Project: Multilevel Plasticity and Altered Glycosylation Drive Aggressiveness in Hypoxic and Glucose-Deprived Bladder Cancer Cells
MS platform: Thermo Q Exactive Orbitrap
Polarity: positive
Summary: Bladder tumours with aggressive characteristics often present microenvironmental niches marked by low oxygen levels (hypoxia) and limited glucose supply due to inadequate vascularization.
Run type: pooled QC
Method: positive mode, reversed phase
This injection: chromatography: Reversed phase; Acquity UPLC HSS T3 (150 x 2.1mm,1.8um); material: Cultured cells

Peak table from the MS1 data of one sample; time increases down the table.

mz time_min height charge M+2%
264.873 17.07 7.5e4 - -
174.953 17.07 7.3e4 - -
136.084 17.07 6.6e4 - -
111.024 17.07 5.8e4 - -
136.005 17.09 1.1e5 - -
113.951 17.09 8.7e4 - -
179.118 17.09 7.8e4 - -
141.954 17.09 6.3e4 - -
139.020 17.11 8.0e4 - -
120.028 17.11 6.8e4 - -
190.159 17.11 5.4e4 - -
130.977 17.13 1.3e5 - -
141.983 17.13 6.8e4 - -
124.076 17.15 6.7e4 - -
294.863 17.15 5.9e4 - -
132.975 17.15 5.5e4 - -
160.972 17.18 1.0e5 - -
136.016 17.20 2.4e5 - -
113.960 17.20 1.8e5 - -
218.024 17.20 6.5e4 - -
114.124 17.20 5.5e4 - -
102.536 17.22 7.2e4 - -
106.992 17.22 6.3e4 - -
119.961 17.22 6.1e4 - -
143.963 17.24 7.6e4 - -
130.043 17.24 7.4e4 - -
242.035 17.24 6.1e4 - -
141.964 17.26 1.6e5 - -
99.014 17.28 3.3e5 - -
175.112 17.28 7.5e4 - -
83.061 17.28 6.3e4 - -
214.004 17.28 5.6e4 - -
90.009 17.30 2.0e5 - -
109.076 17.30 8.5e4 - -
105.034 17.30 7.5e4 - -
219.113 17.30 6.5e4 - -
179.143 17.30 5.9e4 - -
115.539 17.35 8.6e4 - -
119.040 17.35 6.9e4 - -
124.025 17.35 5.9e4 - -
136.031 17.37 6.4e4 - -
294.863 17.37 6.4e4 - -
199.013 17.37 5.9e4 - -
135.102 17.37 5.9e4 - -
265.981 17.39 7.3e4 - -
164.107 17.39 7.1e4 - -
124.076 17.39 6.4e4 - -
229.893 17.39 5.4e4 - -
120.028 17.41 7.3e4 - -
120.019 17.41 7.1e4 - -
173.013 17.41 6.3e4 - -
130.971 17.43 9.9e4 - -
136.038 17.45 1.3e5 - -
297.925 17.45 7.7e4 - -
120.028 17.45 6.9e4 - -
134.090 17.45 5.5e4 - -
100.932 17.47 5.7e4 - -
136.064 17.50 2.3e5 - -
113.960 17.50 1.5e5 - -
98.516 17.50 7.2e4 - -
119.050 17.50 7.0e4 - -
205.159 17.50 6.3e4 - -
84.012 17.52 6.8e4 - -
143.070 17.52 6.1e4 - -
113.961 17.54 1.4e5 - -
111.039 17.54 7.6e4 - -
127.047 17.56 8.8e4 - -
171.102 17.56 8.4e4 - -
168.124 17.56 6.7e4 - -
273.893 17.56 6.5e4 - -
512.476 17.58 1.0e5 - -
155.143 17.58 6.3e4 - -
163.094 17.58 5.9e4 - -
141.965 17.60 1.8e5 - -
132.971 17.60 8.2e4 - -
184.986 17.60 6.9e4 - -
143.143 17.60 6.6e4 - -
232.014 17.65 7.0e4 - -
99.014 17.67 3.4e5 - -
136.005 17.67 1.2e5 - -
113.977 17.67 1.2e5 - -
184.003 17.67 6.4e4 - -
134.090 17.73 6.2e4 - -
149.060 17.75 7.4e4 - -
86.506 17.77 7.3e4 - -
290.912 17.77 5.3e4 - -
124.076 17.77 5.3e4 - -
135.980 17.79 2.1e5 - -
136.084 17.79 7.9e4 - -
143.963 17.79 5.8e4 - -
117.103 17.84 7.4e4 - -
142.035 17.86 7.9e4 - -
218.024 17.86 7.2e4 - -
163.095 17.86 5.1e4 - -
113.933 17.90 1.3e5 - -
